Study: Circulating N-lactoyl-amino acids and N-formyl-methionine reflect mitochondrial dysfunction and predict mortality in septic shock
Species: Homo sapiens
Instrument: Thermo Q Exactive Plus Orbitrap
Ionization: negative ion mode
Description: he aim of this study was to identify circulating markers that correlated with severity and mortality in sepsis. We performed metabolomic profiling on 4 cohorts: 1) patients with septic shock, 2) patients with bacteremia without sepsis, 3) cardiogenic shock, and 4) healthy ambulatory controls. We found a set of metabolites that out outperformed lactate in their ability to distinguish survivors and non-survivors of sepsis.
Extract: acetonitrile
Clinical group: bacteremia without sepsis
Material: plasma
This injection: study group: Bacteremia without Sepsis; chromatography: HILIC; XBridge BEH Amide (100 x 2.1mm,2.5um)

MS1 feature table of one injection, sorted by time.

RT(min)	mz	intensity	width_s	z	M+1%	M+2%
4.30	115.051	4.7e4	6	-	-	-
4.30	159.029	4.4e4	11	-	-	-
4.30	106.986	4.2e4	10	-	-	-
4.32	487.132	8.6e5	5	1	23	-
4.32	306.058	4.1e5	7	-	-	-
4.32	509.113	3.9e5	6	1	28	-
4.32	217.052	3.2e5	10	-	-	-
4.32	200.104	3.1e5	11	-	-	-
4.32	325.065	2.9e5	8	-	-	-
4.32	244.059	2.4e5	7	-	-	-
4.32	279.039	1.8e5	6	-	-	-
4.32	327.024	1.6e5	6	-	-	-
4.32	347.047	1.5e5	6	-	-	-
4.32	201.088	1.2e5	5	-	-	-
4.32	307.084	1.1e5	12	-	-	-
4.32	253.108	9.7e4	6	-	-	-
4.32	327.044	8.8e4	6	-	-	-
4.32	350.088	7.5e4	5	-	-	-
4.32	435.089	6.5e4	5	-	-	-
4.34	85.004	6.5e5	6	-	-	-
4.34	449.067	3.0e5	6	-	-	-
4.34	110.025	9.9e4	15	-	-	-
4.34	112.999	8.5e4	35	-	-	-
4.34	215.092	7.4e4	6	-	-	-
4.34	298.933	7.2e4	8	-	-	-
4.34	294.112	6.9e4	8	-	-	-
4.34	129.092	5.5e4	49	-	-	-
4.34	507.026	5.0e4	5	-	-	-
4.34	406.061	4.3e4	5	-	-	-
4.36	140.010	9.3e5	8	-	-	-
4.36	254.080	7.1e5	6	-	-	-
4.36	427.085	6.5e5	6	-	-	-
4.36	139.026	4.2e5	8	-	-	-
4.36	240.975	2.9e5	10	-	-	-
4.36	175.018	2.9e5	5	-	-	-
4.36	384.080	2.6e5	6	1	42	-
4.36	256.077	2.4e5	6	-	-	-
4.36	97.005	2.3e5	10	-	-	-
4.36	281.099	1.8e5	5	-	-	-
4.36	527.213	1.4e5	8	1	33	-
4.36	242.971	1.0e5	10	-	-	-
4.36	300.952	7.7e4	6	-	-	-
4.36	122.024	5.8e4	7	-	-	-
4.36	267.993	5.3e4	7	-	-	-
4.36	157.062	4.6e4	10	-	-	-
4.38	83.025	1.1e6	10	-	-	-
4.38	389.021	4.6e5	7	-	-	-
4.38	142.051	3.3e5	8	-	-	-
4.38	184.013	3.0e5	8	-	-	-
4.38	613.359	2.5e5	6	1	36	-
4.38	96.021	2.4e5	10	-	-	-
4.38	244.094	1.7e5	6	-	-	-
4.38	367.039	1.6e5	5	-	-	-
4.38	204.998	1.6e5	8	-	-	-
4.38	265.019	1.5e5	11	-	-	-
4.38	95.025	1.2e5	53	-	-	-
4.38	291.066	1.1e5	6	-	-	-
4.38	303.029	9.9e4	7	-	-	-
4.38	313.114	8.9e4	7	-	-	-
4.38	446.980	8.6e4	5	-	-	-
4.38	300.106	8.0e4	6	-	-	-
4.38	276.062	6.5e4	5	-	-	-
4.38	119.078	5.9e4	10	-	-	-
4.38	322.978	4.7e4	11	-	-	-
4.38	359.075	4.5e4	10	-	-	-
4.38	122.000	4.5e4	8	-	-	-
4.38	123.056	4.3e4	24	-	-	-
4.40	146.046	8.3e5	6	-	-	-
4.40	289.069	3.3e5	7	-	-	-
4.40	415.197	2.4e5	8	1	18	-
4.40	118.991	9.4e4	5	-	-	-
4.40	154.062	8.9e4	8	-	-	-
4.40	325.040	8.2e4	8	-	-	-
4.40	300.039	7.4e4	5	-	-	-
4.40	223.008	7.3e4	11	-	-	-
4.40	347.022	6.2e4	10	-	-	-
4.40	369.004	5.3e4	7	-	-	-
4.40	231.124	5.2e4	5	-	-	-
4.40	280.070	5.1e4	6	-	-	-
4.42	73.030	6.1e5	6	-	-	-
4.42	144.030	4.4e5	5	-	-	-
4.42	303.072	3.0e5	5	-	-	-
4.42	119.030	1.7e5	12	-	-	-
4.42	509.239	1.3e5	15	1	37	-
4.42	252.064	1.1e5	8	-	-	-
4.42	156.067	9.1e4	7	-	-	-
4.42	417.213	8.7e4	13	-	-	-
4.42	318.996	8.0e4	6	-	-	-
4.42	200.042	7.1e4	12	-	-	-
4.42	237.113	6.7e4	7	-	-	-
4.44	212.090	6.1e5	7	1	11	-
4.44	197.049	5.1e5	5	-	-	-
4.44	174.077	4.4e5	6	-	-	-
4.44	257.070	2.4e5	5	-	-	-
4.44	170.080	2.1e5	5	-	-	-
4.44	377.145	2.1e5	10	-	-	-
4.44	194.906	1.7e5	11	-	-	-
4.44	229.048	1.7e5	6	-	-	-
4.44	235.072	9.5e4	8	-	-	-
4.44	252.083	9.2e4	5	-	-	-
4.44	225.113	9.1e4	19	-	-	-
4.44	309.086	7.5e4	6	-	-	-
4.44	210.932	7.5e4	7	-	-	-
4.44	157.037	7.3e4	14	-	-	-
4.44	294.094	6.2e4	6	-	-	-
4.44	251.077	5.4e4	10	-	-	-
4.44	214.070	4.3e4	5	-	-	-
4.46	172.061	4.0e5	5	-	-	-
4.46	213.088	3.8e5	8	-	-	-
4.46	181.009	2.9e5	13	-	-	-
4.46	219.077	2.8e5	7	-	-	-
4.46	212.023	2.6e5	5	-	-	-
4.46	146.082	1.4e5	6	-	-	-
4.46	204.970	1.0e5	10	-	-	-
4.46	507.223	9.0e4	10	-	-	-
4.46	247.082	6.5e4	7	-	-	-
4.46	305.023	6.3e4	17	-	-	-
4.46	328.984	5.5e4	20	-	-	-
4.46	74.962	5.2e4	31	-	-	-
4.46	156.965	4.9e4	10	-	-	-
4.48	116.972	3.0e5	12	-	-	-
4.48	124.002	2.8e5	45	-	-	-
4.48	223.020	1.9e5	17	-	-	-
4.48	246.981	1.6e5	10	-	-	-
4.48	282.156	1.1e5	5	-	-	-
4.48	300.084	9.8e4	5	-	-	-
4.48	263.012	7.9e4	17	-	-	-
4.48	222.937	6.8e4	11	-	-	-
4.48	233.097	6.2e4	7	-	-	-
4.48	286.974	4.8e4	6	-	-	-
4.48	146.966	4.6e4	7	-	-	-
4.48	262.955	4.3e4	11	-	-	-
4.48	200.986	4.2e4	11	-	-	-
4.50	217.108	6.7e5	7	1	8	-
4.50	381.151	4.8e5	5	-	-	-
4.50	156.991	3.6e5	35	-	-	-
4.50	152.996	3.4e5	5	-	-	-
4.50	182.043	1.5e5	5	-	-	-
4.50	253.119	9.1e4	7	-	-	-
4.50	122.024	5.9e4	17	-	-	-
4.50	70.030	5.7e4	5	-	-	-
4.50	490.129	5.1e4	6	-	-	-
4.50	280.104	5.0e4	6	-	-	-
4.52	211.082	7.3e5	6	-	-	-
4.52	310.119	7.0e5	5	-	-	-
4.52	293.105	6.3e5	5	-	-	-
4.52	309.100	4.0e5	6	1	11	-
4.52	165.077	3.3e5	6	-	-	-
4.52	134.054	3.1e5	5	-	-	-
4.52	283.078	3.0e5	8	-	-	-
4.52	233.057	2.3e5	7	-	-	-
4.52	201.054	1.9e5	6	-	-	-
4.52	249.079	1.6e5	6	-	-	-
4.52	292.109	1.6e5	5	-	-	-
4.52	194.067	1.5e5	6	-	-	-
4.52	100.077	1.4e5	5	-	-	-
4.52	380.137	1.2e5	5	-	-	-
4.52	252.089	1.2e5	6	-	-	-
4.52	321.100	1.1e5	7	-	-	-
4.52	255.035	1.0e5	7	-	-	-
4.52	308.103	9.9e4	6	-	-	-
4.52	250.987	8.0e4	5	-	-	-
4.52	364.008	7.1e4	7	-	-	-
4.52	262.019	6.9e4	8	-	-	-
4.52	297.979	6.3e4	7	-	-	-
4.52	249.134	5.6e4	10	-	-	-
4.52	339.964	5.2e4	6	-	-	-
4.52	141.011	4.9e4	11	-	-	-
4.54	74.025	8.6e5	8	-	-	-
4.54	103.004	7.6e5	9	-	-	-
4.54	215.104	7.6e5	5	-	-	-
4.54	339.110	5.9e5	6	1	11	-
4.54	171.041	4.3e5	9	-	-	-
4.54	93.046	4.0e5	6	-	-	-
4.54	145.070	2.8e5	5	-	-	-
4.54	176.056	2.5e5	5	-	-	-
4.54	314.128	1.9e5	4	-	-	-
4.54	220.082	1.7e5	9	-	-	-
4.54	338.114	1.6e5	6	-	-	-
4.54	207.999	1.6e5	6	-	-	-
4.54	193.035	1.3e5	7	-	-	-
4.54	217.048	1.2e5	5	-	-	-
4.54	309.112	1.1e5	6	-	-	-
4.54	536.134	1.1e5	12	-	-	-
4.54	174.041	1.1e5	9	-	-	-
4.54	138.017	1.0e5	5	-	-	-
4.54	548.168	1.0e5	9	-	-	-
4.54	126.056	8.6e4	8	-	-	-
4.54	241.119	7.2e4	6	-	-	-
4.54	288.005	4.5e4	5	-	-	-
4.56	371.149	1.0e6	7	1	17	-
4.56	278.093	9.6e5	5	-	-	-
4.56	146.046	8.7e5	6	-	-	-
4.56	230.047	8.7e5	7	1	11	-
4.56	260.072	8.5e5	5	-	-	-
4.56	222.135	7.4e5	8	1	9	-
4.56	319.077	5.4e5	5	-	-	-
4.56	340.125	5.0e5	6	-	-	-
4.56	100.041	4.8e5	9	-	-	-
4.56	188.036	4.7e5	8	-	-	-
4.56	206.002	4.0e5	6	-	-	-
4.56	155.046	4.0e5	5	-	-	-
4.56	304.084	3.5e5	5	-	-	-
4.56	181.037	3.0e5	9	-	-	-
4.56	296.099	2.3e5	11	-	-	-
4.56	162.023	2.1e5	5	-	-	-
4.56	181.072	2.0e5	8	-	-	-
4.56	199.058	1.8e5	13	-	-	-
4.56	270.039	1.7e5	8	-	-	-
4.56	120.996	1.5e5	7	-	-	-
4.56	278.070	1.5e5	5	-	-	-
4.56	312.050	1.4e5	7	-	-	-
4.56	382.153	1.4e5	6	-	-	-
4.56	363.123	1.2e5	7	-	-	-
4.56	232.026	1.1e5	7	-	-	-
4.56	250.075	1.1e5	4	-	-	-
4.56	330.123	1.0e5	6	-	-	-
4.56	176.039	9.8e4	6	-	-	-
4.56	149.040	9.5e4	11	-	-	-
4.56	282.119	7.3e4	6	-	-	-
4.56	311.165	7.2e4	5	-	-	-
4.56	233.021	6.9e4	5	-	-	-
4.56	271.103	6.6e4	7	-	-	-
4.56	237.076	6.2e4	6	-	-	-
4.56	263.058	6.0e4	7	-	-	-
4.56	246.021	5.7e4	6	-	-	-
4.56	211.052	5.7e4	6	-	-	-
4.56	198.038	5.6e4	5	-	-	-
4.56	213.113	5.1e4	14	-	-	-
4.56	348.148	4.3e4	7	-	-	-
4.58	77.021	1.1e6	5	-	-	-
4.58	365.120	8.9e5	5	-	-	-
4.58	203.037	8.3e5	5	-	-	-
4.58	342.140	8.1e5	5	-	-	-
4.58	324.094	7.2e5	6	1	16	-
4.58	282.005	5.2e5	9	-	-	-
4.58	374.113	4.5e5	4	-	-	-
4.58	145.014	4.4e5	6	-	-	-
4.58	102.020	3.8e5	11	-	-	-
4.58	311.061	3.7e5	5	-	-	-
4.58	246.067	3.6e5	4	-	-	-
4.58	286.054	3.1e5	4	-	-	-
4.58	290.068	2.3e5	7	-	-	-
4.58	201.038	2.2e5	5	-	-	-
4.58	372.097	2.2e5	4	-	-	-
4.58	217.052	2.1e5	6	-	-	-
4.58	261.059	1.6e5	4	-	-	-
4.58	176.993	1.5e5	8	-	-	-
4.58	226.033	1.2e5	5	-	-	-
4.58	220.062	1.1e5	5	-	-	-
4.58	310.065	1.1e5	5	-	-	-
4.58	322.040	9.8e4	4	-	-	-
4.58	277.074	9.8e4	6	-	-	-
4.58	194.046	8.5e4	9	-	-	-
4.60	370.136	9.4e5	5	-	-	-
4.60	73.030	5.7e5	20	-	-	-
4.60	306.088	4.1e5	5	-	-	-
4.60	368.120	3.9e5	4	-	-	-
4.60	275.058	3.5e5	4	-	-	-
4.60	317.050	1.9e5	7	-	-	-
4.60	289.054	1.9e5	4	-	-	-
4.60	148.002	1.7e5	5	-	-	-
4.60	251.003	1.1e5	5	-	-	-
4.60	274.062	1.0e5	4	-	-	-
4.60	259.013	9.9e4	5	-	-	-
4.60	173.026	8.6e4	5	-	-	-
4.60	132.020	5.6e4	45	-	-	-
4.60	192.034	4.3e4	12	-	-	-
4.62	157.025	9.7e5	5	1	6	-
4.62	72.993	7.2e5	9	-	-	-
4.62	113.036	4.5e5	6	-	-	-
4.62	327.093	4.4e5	5	-	-	-
4.62	211.001	2.2e5	4	-	-	-
4.62	318.063	9.2e4	5	-	-	-
4.62	164.978	7.2e4	11	-	-	-
4.64	265.123	2.1e5	6	-	-	-
4.64	298.096	1.7e5	5	-	-	-
4.64	100.986	1.7e5	8	-	-	-
4.64	359.055	5.3e4	5	-	-	-
4.66	99.007	5.8e5	8	-	-	-
4.66	141.067	3.9e5	6	-	-	-
4.66	102.056	3.9e5	7	-	-	-
4.66	299.098	3.7e5	11	-	-	-
4.66	132.996	3.2e5	11	-	-	-
4.66	94.981	3.1e5	9	-	-	-
4.66	178.072	2.7e5	5	-	-	-
4.66	326.124	2.1e5	7	1	24	-
4.66	185.093	2.1e5	6	-	-	-
4.66	291.138	2.0e5	5	-	-	-
4.66	172.958	1.9e5	6	-	-	-
4.66	204.088	1.9e5	6	-	-	-
4.66	244.032	1.4e5	6	-	-	-
4.66	286.079	1.4e5	7	-	-	-
4.66	332.145	1.3e5	7	-	-	-
4.66	159.077	1.2e5	5	-	-	-
4.66	152.048	8.6e4	8	-	-	-
4.66	178.064	8.3e4	5	-	-	-
4.66	173.082	8.2e4	20	-	-	-
4.66	144.975	8.1e4	5	-	-	-
4.66	321.130	7.4e4	5	-	-	-
4.66	142.997	7.2e4	11	-	-	-
4.66	354.119	5.7e4	5	-	-	-
4.66	344.135	5.2e4	5	-	-	-
4.66	264.072	4.3e4	8	-	-	-
4.68	334.126	7.0e5	5	-	-	-
4.68	113.024	5.1e5	12	-	-	-
4.68	198.113	1.8e5	5	-	-	-
4.68	210.077	1.1e5	6	-	-	-
4.68	282.033	8.1e4	7	-	-	-
4.68	313.114	5.3e4	5	-	-	-
4.68	188.093	5.1e4	6	-	-	-
4.70	103.004	8.9e5	6	-	-	-
4.70	96.021	4.9e5	4	-	-	-
4.70	331.070	3.1e5	12	-	-	-
4.70	175.061	2.1e5	9	-	-	-
4.70	209.067	1.4e5	13	-	-	-
4.70	225.088	7.6e4	7	-	-	-
4.70	153.017	6.7e4	7	-	-	-
4.70	201.113	6.6e4	6	-	-	-
4.70	336.657	5.8e4	9	-	-	-
4.72	335.079	1.1e6	6	1	11	-
4.72	204.014	6.1e5	5	-	-	-
4.72	339.056	5.1e5	8	-	-	-
4.72	334.083	2.8e5	6	-	-	-
4.72	266.014	1.6e5	5	-	-	-
4.72	209.057	1.5e5	5	-	-	-
4.72	199.098	8.5e4	6	-	-	-
4.72	469.056	7.9e4	5	-	-	-
4.74	397.115	4.1e5	9	1	17	-
4.74	256.059	3.0e5	8	-	-	-
4.74	332.080	2.2e5	12	-	-	-
4.74	202.049	1.7e5	10	-	-	-
4.74	238.025	1.6e5	8	-	-	-
4.74	338.060	1.5e5	8	-	-	-
4.74	354.104	1.3e5	7	-	-	-
4.74	530.148	1.2e5	7	-	-	-
4.74	396.119	1.2e5	5	-	-	-
4.74	365.089	9.9e4	15	-	-	-
4.74	258.056	9.3e4	6	-	-	-
4.74	293.051	9.2e4	7	-	-	-
4.74	365.120	9.1e4	6	-	-	-
4.74	344.073	8.5e4	6	-	-	-
4.74	283.078	8.0e4	3	-	-	-
4.74	357.104	7.8e4	7	-	-	-
4.74	87.020	7.7e4	35	-	-	-
4.74	361.081	6.3e4	7	-	-	-
4.74	349.051	6.0e4	8	-	-	-
4.74	124.040	4.7e4	49	-	-	-
4.76	146.046	7.6e5	3	-	-	-
4.76	226.058	6.7e5	8	1	9	-
4.76	251.003	4.6e5	7	-	-	-
4.76	297.145	3.1e5	7	-	-	-
4.76	245.043	2.7e5	10	-	-	-
4.76	504.132	2.6e5	7	-	-	-
4.76	211.001	2.1e5	6	-	-	-
4.76	250.007	1.6e5	5	-	-	-
4.76	403.122	1.6e5	8	-	-	-
4.76	343.187	1.5e5	6	-	-	-
4.76	327.069	1.4e5	6	-	-	-
4.76	242.067	1.1e5	6	-	-	-
4.76	180.700	8.8e4	6	-	-	-
4.76	106.041	8.7e4	49	-	-	-
4.76	331.083	7.8e4	9	-	-	-
4.76	346.992	5.2e4	7	-	-	-
4.76	287.041	4.8e4	5	-	-	-
4.76	181.000	4.4e4	8	-	-	-
4.78	383.122	9.9e5	6	1	19	-
4.78	468.171	9.5e5	5	1	16	-
4.78	157.025	7.8e5	7	-	-	-
4.78	163.040	4.9e5	6	-	-	-
4.78	111.031	4.6e5	6	-	-	-
4.78	112.015	4.3e5	9	-	-	-
4.78	323.161	4.3e5	6	1	22	-
4.78	214.102	3.6e5	5	-	-	-
4.78	140.023	3.1e5	9	-	-	-
4.78	116.928	3.0e5	7	-	-	-
4.78	322.065	3.0e5	8	-	-	-
4.78	361.141	3.0e5	5	-	-	-
4.78	181.063	2.7e5	6	-	-	-
4.78	464.240	2.5e5	5	-	-	-
4.78	119.050	2.2e5	6	-	-	-
4.78	466.205	2.1e5	6	-	-	-
4.78	673.192	2.0e5	6	-	-	-
4.78	588.143	1.8e5	7	-	-	-
4.78	93.035	1.7e5	6	-	-	-
4.78	401.062	1.7e5	7	-	-	-
4.78	586.178	1.0e5	5	-	-	-
4.78	399.096	9.3e4	5	-	-	-
4.78	107.050	9.0e4	6	-	-	-
4.78	276.054	8.6e4	6	-	-	-
4.78	106.044	7.4e4	5	-	-	-
4.78	606.083	6.1e4	5	-	-	-
4.78	192.023	5.8e4	19	-	-	-
4.78	97.005	5.5e4	5	-	-	-
4.78	301.083	5.4e4	5	-	-	-
4.78	223.009	5.4e4	7	-	-	-
4.78	671.227	5.3e4	5	-	-	-
4.78	401.156	4.9e4	5	-	-	-
4.78	361.007	4.8e4	15	-	-	-
4.78	240.022	4.5e4	7	-	-	-
